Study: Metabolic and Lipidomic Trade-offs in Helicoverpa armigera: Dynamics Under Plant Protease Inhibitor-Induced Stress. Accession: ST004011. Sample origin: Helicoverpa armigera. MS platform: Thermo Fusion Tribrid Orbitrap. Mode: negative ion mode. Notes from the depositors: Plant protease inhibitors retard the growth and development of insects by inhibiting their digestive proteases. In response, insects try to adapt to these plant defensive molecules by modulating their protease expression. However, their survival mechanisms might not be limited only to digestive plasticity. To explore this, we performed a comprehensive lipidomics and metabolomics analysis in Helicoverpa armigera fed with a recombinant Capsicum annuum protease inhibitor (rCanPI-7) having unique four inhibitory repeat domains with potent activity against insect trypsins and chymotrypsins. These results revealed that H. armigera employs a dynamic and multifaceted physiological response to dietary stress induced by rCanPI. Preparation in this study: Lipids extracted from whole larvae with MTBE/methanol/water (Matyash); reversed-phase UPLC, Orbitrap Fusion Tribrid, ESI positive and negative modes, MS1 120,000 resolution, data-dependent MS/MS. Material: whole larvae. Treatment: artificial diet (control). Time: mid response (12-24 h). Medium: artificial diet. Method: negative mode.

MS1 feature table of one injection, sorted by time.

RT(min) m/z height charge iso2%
1.97 882.1884 1.2e4 1 -
1.97 262.8400 9.6e3 - -
2.00 666.0607 6.5e4 1 -
2.00 606.3037 6.5e4 - -
2.00 341.2700 3.8e4 1 -
2.00 297.2351 3.1e4 - -
2.00 621.3055 1.9e4 1 -
2.00 264.8370 1.7e4 - -
2.00 548.3002 1.3e4 - -
2.00 266.8341 1.3e4 - -
2.00 742.2783 1.2e4 - -
2.00 361.1668 1.1e4 - -
2.00 295.2374 1.1e4 - -
2.00 337.1847 9.6e3 - -
2.03 271.2282 4.3e4 1 -
2.03 394.1456 3.0e4 - -
2.03 440.1510 2.7e4 - -
2.03 674.2908 2.5e4 1 -
2.03 499.1907 1.8e4 - -
2.03 591.4639 1.5e4 - -
2.03 549.2845 1.4e4 - -
2.03 567.1781 1.2e4 - -
2.03 435.3343 9.5e3 - -
2.03 360.1020 8.4e3 - -
2.06 431.2030 4.7e4 1 -
2.06 242.9437 2.4e4 - -
2.06 395.1539 2.2e4 - -
2.06 639.2770 2.1e4 1 -
2.06 515.2898 1.7e4 - -
2.06 561.1612 1.3e4 - -
2.06 306.9193 1.3e4 - -
2.06 322.9142 1.2e4 - -
2.06 379.2105 1.1e4 - -
2.06 364.2496 1.1e4 - -
2.06 447.1770 1.0e4 - -
2.06 598.8548 9.5e3 - -
2.09 378.9187 4.5e4 - -
2.09 520.9105 2.5e4 - -
2.09 536.8848 1.4e4 - -
2.09 325.1725 1.3e4 - -
2.09 707.2646 1.2e4 - -
2.09 416.2923 1.1e4 - -
2.09 374.9068 1.1e4 - -
2.09 638.3319 1.0e4 - -
2.09 425.1862 9.7e3 - -
2.09 635.1659 9.3e3 - -
2.09 723.3818 8.8e3 - -
2.09 546.2844 8.4e3 - -
2.12 316.9481 7.2e4 - -
2.12 384.9356 5.4e4 - -
2.12 452.9232 4.4e4 1 -
2.12 248.9606 4.3e4 - -
2.12 446.9064 4.0e4 - -
2.12 379.1124 3.4e4 - -
2.12 310.9312 2.8e4 - -
2.12 514.8940 2.8e4 - -
2.12 394.8912 2.3e4 - -
2.12 438.1355 2.2e4 - -
2.12 400.9096 2.0e4 - -
2.12 406.2356 2.0e4 - -
2.12 588.8984 1.7e4 - -
2.12 468.8973 1.7e4 - -
2.12 530.8672 1.7e4 - -
2.12 582.8813 1.7e4 - -
2.12 586.2381 1.6e4 - -
2.12 462.8796 1.5e4 - -
2.12 260.8739 1.4e4 - -
2.12 665.1223 1.4e4 - -
2.12 332.9221 1.3e4 - -
2.12 415.0891 1.3e4 - -
2.12 410.1621 1.3e4 - -
2.12 517.2513 1.3e4 - -
2.12 442.8942 1.2e4 - -
2.12 326.9037 1.1e4 - -
2.12 650.8689 1.1e4 - -
2.12 362.9414 1.1e4 - -
2.12 523.1299 1.1e4 - -
2.12 254.9266 1.1e4 - -
2.12 654.2262 1.0e4 - -
2.12 477.1335 1.0e4 - -
2.12 585.2388 9.6e3 - -
2.12 510.8817 9.3e3 - -
2.12 545.1213 8.8e3 - -
2.12 350.8433 8.4e3 - -
2.12 294.9537 8.3e3 - -
2.12 409.1459 8.2e3 - -
2.15 461.1596 6.4e4 1 -
2.15 529.1471 4.4e4 1 -
2.15 449.2638 3.5e4 - -
2.15 597.1347 1.7e4 1 -
2.15 621.4383 1.6e4 - -
2.15 383.1431 1.6e4 - -
2.15 501.2240 1.4e4 - -
2.15 393.1379 1.3e4 - -
2.15 396.8911 1.2e4 - -
2.15 314.2342 1.1e4 - -
2.15 507.3254 1.0e4 - -
2.15 238.9317 9.2e3 - -
2.15 591.1180 9.0e3 - -
2.15 440.8894 8.9e3 - -
2.15 304.9142 8.9e3 - -
2.18 768.2946 7.3e4 - -
2.18 588.3320 1.9e4 - -
2.18 500.2797 1.7e4 - -
2.24 648.2947 5.7e4 1 -
2.24 814.5634 2.0e4 1 -
2.24 438.2636 1.0e4 - -
2.24 652.3486 8.4e3 - -
2.26 694.2911 6.7e4 1 -
2.26 844.5202 5.6e4 1 -
2.26 476.2460 4.5e4 - -
2.26 1116.6410 3.7e4 1 23
2.26 678.3114 3.2e4 - -
2.26 616.3058 3.0e4 - -
2.26 802.4730 2.5e4 1 -
2.26 1039.6046 2.0e4 1 -
2.26 993.5986 1.8e4 - -
2.26 613.3400 1.6e4 - -
2.26 1073.6390 1.6e4 - -
2.26 616.2928 1.5e4 - -
2.26 609.3631 1.5e4 - -
2.26 710.2638 1.4e4 1 65
2.26 572.3114 1.4e4 1 -
2.26 594.3443 1.3e4 - -
2.26 969.5985 1.2e4 - -
2.26 709.2557 1.2e4 - -
2.26 900.6122 1.2e4 - -
2.26 606.3428 1.0e4 - -
2.26 1075.5977 1.0e4 - -
2.26 747.3992 9.6e3 - -
2.26 1045.6517 9.4e3 - -
2.26 1135.6351 8.8e3 - -
2.29 476.3250 2.3e4 - -
2.29 476.2328 1.9e4 - -
2.29 568.3254 1.8e4 - -
2.29 476.3367 1.6e4 - -
2.29 479.3731 1.4e4 - -
2.29 649.3251 1.3e4 - -
2.29 619.4232 1.3e4 1 -
2.29 621.2022 1.2e4 - -
2.29 858.5662 1.2e4 - -
2.29 1126.5760 1.1e4 - -
2.29 476.2075 8.5e3 - -
2.29 476.1932 8.4e3 - -
2.32 477.2598 6.5e4 - -
2.32 564.3758 5.5e4 - -
2.32 477.3003 3.9e4 - -
2.32 477.2539 2.9e4 - -
2.32 560.3746 2.8e4 - -
2.32 473.2097 2.4e4 - -
2.32 602.3219 2.4e4 1 -
2.32 564.2797 2.3e4 - -
2.32 479.3821 2.2e4 - -
2.32 565.3716 2.0e4 - -
2.32 631.3495 1.8e4 1 -
2.32 599.3248 1.4e4 1 -
2.32 575.1968 1.1e4 - -
2.32 636.3526 8.4e3 - -
2.32 1093.5896 8.3e3 - -
2.35 476.2370 2.0e4 - -
2.35 1074.5942 1.7e4 - -
2.35 816.5791 1.1e4 1 -
2.35 770.4654 1.0e4 1 -
2.35 677.3925 9.9e3 - -
2.38 1041.6209 5.2e4 1 19
2.38 568.3400 3.6e4 - -
2.38 614.3472 1.2e4 1 -
2.38 846.5659 9.7e3 - -
2.41 999.5735 3.5e4 1 21
2.41 426.2699 2.5e4 1 -
2.41 622.2096 1.1e4 - -
2.44 468.3359 4.0e4 1 -
2.44 962.5721 3.5e4 1 -
2.44 533.3375 1.9e4 1 -
2.44 733.4867 1.5e4 - -
2.44 607.2412 1.2e4 - -
2.47 470.2899 7.2e4 1 -
2.47 519.3202 7.1e4 1 -
2.47 783.5369 3.7e4 1 19
2.47 507.2174 3.3e4 1 -
2.47 567.2735 3.0e4 - -
2.47 408.3104 2.6e4 - -
2.47 486.3068 2.1e4 - -
2.47 576.2047 2.1e4 - -
2.47 492.3093 2.0e4 1 -
2.47 469.2509 1.9e4 1 -
2.47 930.5868 1.5e4 - -
2.47 837.5753 1.4e4 1 -
2.47 536.2196 1.1e4 - -
2.47 505.2603 1.1e4 - -
2.47 580.3366 1.0e4 - -
2.47 503.3265 9.3e3 - -
2.47 522.3088 9.1e3 - -
2.47 701.4780 8.8e3 - -
2.50 906.5628 6.5e4 1 12
2.50 994.6155 4.7e4 - -
2.50 1004.6188 3.8e4 1 -
2.50 537.2523 1.9e4 - -
2.50 407.3226 1.4e4 - -
2.50 393.2770 1.4e4 - -
2.50 594.2280 1.0e4 - -
2.50 404.8634 8.2e3 - -
2.53 606.2377 4.9e4 - -
2.53 1132.5927 4.0e4 - -
2.53 485.3002 3.8e4 1 -
2.53 552.2179 3.6e4 1 -
2.53 407.3136 3.6e4 1 -
2.53 1062.6031 2.5e4 - -
2.53 599.3616 2.1e4 1 -
2.53 485.3103 2.0e4 - -
2.53 779.4685 1.4e4 1 -
2.53 491.2550 1.4e4 - -
2.53 1125.5726 1.4e4 - -
2.53 480.3007 1.2e4 - -
2.53 600.3154 9.8e3 - -
2.53 596.2392 9.8e3 - -
2.53 590.2604 9.7e3 - -
2.53 535.2068 9.4e3 - -
2.56 552.3324 7.2e4 1 -
2.56 485.3043 5.7e4 1 -
2.56 623.3223 3.0e4 1 -
2.56 665.2940 1.9e4 - -
2.56 492.2692 9.1e3 - -
2.59 560.2442 3.2e4 1 -
2.59 974.5502 2.4e4 - -
2.59 337.2062 2.2e4 1 -
2.59 568.3416 1.7e4 - -
2.59 1199.5770 1.6e4 - -
2.59 284.2237 1.5e4 - -
2.59 574.2569 1.5e4 - -
2.59 407.2669 1.2e4 - -
2.59 1130.5896 9.7e3 - -
2.59 1193.5604 9.6e3 1 -
2.59 1021.5537 9.2e3 - -
2.59 634.3535 9.1e3 - -
2.59 574.2453 8.3e3 - -
2.59 1053.5735 8.2e3 1 -
2.62 1131.5896 5.8e4 - -
2.62 464.2798 3.5e4 1 -
2.62 1043.5370 3.0e4 1 -
2.62 1133.5951 1.4e4 - -
2.62 984.5542 1.2e4 - -
2.62 536.2996 1.1e4 - -
2.62 605.2391 1.0e4 - -
2.62 763.2816 9.4e3 - -
2.62 1042.5374 9.3e3 - -
2.62 1121.5605 8.7e3 - -
2.62 624.2110 8.5e3 - -
2.65 543.2672 6.2e4 - -
2.65 483.2743 2.1e4 - -
2.65 504.2734 2.1e4 - -
2.65 585.3062 1.5e4 - -
2.65 857.5727 1.3e4 1 -
2.65 816.4873 1.1e4 - -
2.65 485.2504 1.1e4 - -
2.65 686.3960 9.8e3 - -
2.65 596.2286 8.5e3 - -
2.68 343.2858 3.6e4 1 -
2.68 534.2376 3.4e4 1 31
2.68 1111.5243 1.5e4 1 -
2.68 470.2603 8.7e3 - -
2.68 675.2284 8.1e3 - -
2.71 742.2127 2.5e4 - -
2.71 602.2249 2.2e4 - -
2.71 830.2652 2.1e4 1 -
2.71 407.2580 1.6e4 - -
2.71 696.2161 1.6e4 - -
2.71 417.2862 1.5e4 - -
2.71 561.2576 1.3e4 - -
2.71 684.2920 1.2e4 - -
2.71 365.2315 1.2e4 - -
2.71 625.3425 1.1e4 - -
2.71 416.3389 1.1e4 - -
2.71 1179.5111 9.8e3 - -
2.73 611.2550 2.8e4 - -
2.73 904.2694 2.4e4 - -
2.73 690.2781 2.3e4 1 -
2.73 628.2289 2.0e4 1 -
2.73 506.2899 1.8e4 - -
2.73 898.2521 1.6e4 - -
2.73 658.3275 1.5e4 1 -
2.73 590.2730 1.4e4 - -
2.73 623.2939 1.1e4 - -
2.73 946.1744 9.8e3 - -
2.73 664.2273 9.5e3 - -
2.73 811.2032 8.6e3 - -
2.73 604.2229 8.4e3 - -
2.76 608.3278 7.2e4 1 -
2.76 604.3320 5.3e4 1 -
2.76 611.3268 5.1e4 1 -
2.76 622.3429 4.2e4 1 -
2.76 485.2669 4.0e4 1 -
2.76 674.2253 3.5e4 - -
2.76 566.3158 3.0e4 1 -
2.76 520.3045 2.8e4 1 -
2.76 590.3168 2.1e4 1 -
2.76 670.2132 2.0e4 - -
2.76 620.3388 1.8e4 - -
2.76 419.3022 1.5e4 - -
2.76 738.2004 1.4e4 - -
2.76 679.2427 1.4e4 - -
2.76 431.3170 1.3e4 - -
2.76 784.2687 1.1e4 - -
2.76 465.2504 1.1e4 - -
2.76 542.2520 9.2e3 - -
2.76 593.3163 9.1e3 - -
2.79 748.2294 5.3e4 1 -
2.79 395.2919 4.7e4 1 -
2.79 836.2818 3.8e4 1 -
2.79 621.2581 2.7e4 1 -
2.79 758.2659 1.3e4 1 -
2.79 578.3177 1.3e4 - -
2.79 878.1875 1.1e4 - -
2.79 733.4180 1.0e4 - -
2.79 404.2575 9.4e3 - -
2.82 816.2171 2.6e4 1 -
2.82 551.2998 2.5e4 1 35
2.82 629.3157 2.2e4 1 -
2.82 590.3476 2.1e4 - -
2.82 810.1999 1.7e4 - -
2.82 689.2460 1.4e4 - -
2.82 972.2560 1.2e4 - -
2.82 826.2534 1.0e4 - -
2.82 570.2597 9.9e3 - -
2.82 952.1920 9.2e3 - -
2.82 966.2392 8.7e3 - -
2.82 747.2298 8.7e3 - -
2.85 440.1513 4.0e4 1 -
2.85 407.1880 3.3e4 1 -
2.85 395.1535 2.3e4 - -
2.85 475.1763 1.5e4 - -
2.85 884.2042 1.5e4 1 -
2.85 396.1617 1.2e4 - -
2.85 434.2530 1.2e4 - -
2.85 764.2036 1.0e4 - -
2.85 905.2724 9.8e3 - -
2.85 341.2334 8.8e3 - -
2.88 424.1562 2.8e4 1 -
2.88 812.5612 2.1e4 1 -
2.88 341.2071 9.4e3 - -
2.91 362.2470 3.5e4 1 -
2.91 381.2320 1.7e4 - -
2.91 543.1625 9.4e3 - -
2.94 1039.5996 1.8e4 1 -
2.94 902.6251 1.1e4 - -
2.94 578.3468 1.0e4 - -
2.97 530.3024 6.4e4 1 30
2.97 670.2894 3.6e4 1 -
2.97 1059.6642 3.0e4 1 -
2.97 1103.6517 2.9e4 1 -
2.97 874.2519 2.7e4 1 -
2.97 624.2930 2.2e4 1 -
2.97 540.3004 2.1e4 - -
2.97 828.2556 1.4e4 - -
2.97 592.3038 1.3e4 - -
2.97 1107.5883 1.2e4 1 -
2.97 1127.6514 1.1e4 1 -
2.97 728.2784 1.0e4 - -
2.97 1195.6390 9.8e3 - -
2.97 822.2376 9.8e3 - -
3.00 480.3101 5.7e4 1 -
3.00 1035.6641 5.0e4 1 18
3.00 738.2772 4.2e4 1 -
3.00 598.2900 4.2e4 1 23
3.00 880.2688 3.5e4 1 15
3.00 666.2778 3.5e4 1 33
3.00 971.6120 3.3e4 1 -
3.00 806.2646 3.1e4 1 -
3.00 1171.6393 1.8e4 1 -
3.00 802.2527 1.6e4 - -
3.00 942.2392 1.5e4 1 -
3.00 541.3090 1.4e4 - -
3.00 660.2915 1.2e4 - -
3.00 980.6158 1.0e4 - -
3.00 654.3109 1.0e4 - -
3.00 754.2490 1.0e4 - -
3.00 896.2422 9.9e3 - -
3.00 722.2988 9.5e3 - -
3.00 790.2861 9.1e3 - -
3.00 686.2616 8.7e3 - -
3.03 812.2815 6.9e4 1 13
3.03 540.3126 5.8e4 - -
3.03 734.2654 2.4e4 1 33
3.03 692.2802 2.3e4 1 -
3.03 948.2560 2.0e4 1 -
3.03 760.2675 1.8e4 - -
3.03 1016.2440 1.2e4 - -
3.03 1010.2259 1.0e4 - -
3.03 870.2400 1.0e4 - -
3.06 540.3630 1.1e4 - -
3.06 453.9264 9.1e3 - -
3.09 409.2360 1.5e4 - -
3.09 669.4017 1.0e4 - -
3.09 492.3543 9.5e3 - -
3.09 572.8524 8.3e3 - -
3.12 446.9062 4.7e4 - -
3.12 878.6248 1.7e4 1 -
3.12 328.0985 1.5e4 - -
3.12 383.2760 1.3e4 - -
3.12 440.8893 1.2e4 - -
